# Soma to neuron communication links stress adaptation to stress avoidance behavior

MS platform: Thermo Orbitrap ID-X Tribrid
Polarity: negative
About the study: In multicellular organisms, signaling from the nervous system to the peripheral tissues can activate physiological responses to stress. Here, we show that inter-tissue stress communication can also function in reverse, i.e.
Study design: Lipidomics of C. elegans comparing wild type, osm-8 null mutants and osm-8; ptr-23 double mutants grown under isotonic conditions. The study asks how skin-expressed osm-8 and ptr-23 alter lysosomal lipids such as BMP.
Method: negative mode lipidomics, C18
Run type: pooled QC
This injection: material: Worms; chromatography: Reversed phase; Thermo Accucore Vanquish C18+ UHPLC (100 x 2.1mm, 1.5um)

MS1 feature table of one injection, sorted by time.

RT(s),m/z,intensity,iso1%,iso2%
755,443.2471,3.2e5,21,-
755,808.5492,2.5e5,49,-
755,341.1603,1.5e5,-,-
755,756.5542,1.5e5,52,-
755,445.2076,1.4e5,-,-
755,792.5749,1.1e5,-,-
755,387.2385,8.7e4,-,-
755,529.3015,7.1e4,-,-
755,499.3273,6.1e4,-,-
755,383.3163,5.4e4,-,-
755,409.2956,5.1e4,-,-
755,395.1919,4.8e4,-,-
755,439.3061,4.6e4,-,-
755,290.1325,4.4e4,-,-
756,846.5252,3.9e5,47,-
756,820.6160,1.5e5,-,-
756,863.5641,1.3e5,63,-
756,764.4863,7.9e4,-,-
756,369.1552,7.5e4,-,-
756,591.3023,5.9e4,-,-
756,401.2904,5.0e4,-,-
758,864.6110,1.2e5,74,-
758,917.6015,1.1e5,-,-
758,513.2702,5.8e4,-,-
758,358.1949,5.7e4,-,-
758,543.2809,4.9e4,-,-
758,474.2862,4.8e4,-,-
759,332.1431,6.2e4,-,-
759,509.2602,4.4e4,-,-
761,798.5644,1.2e5,48,-
761,397.2592,6.5e4,-,-
761,521.2602,6.2e4,-,-
761,485.2753,5.9e4,-,-
761,559.3486,5.3e4,-,-
761,353.3058,5.0e4,-,-
762,720.3544,3.8e5,37,-
762,962.6087,1.5e5,66,-
762,713.5118,7.0e4,-,-
762,822.5263,6.7e4,-,-
764,786.5645,1.3e5,56,-
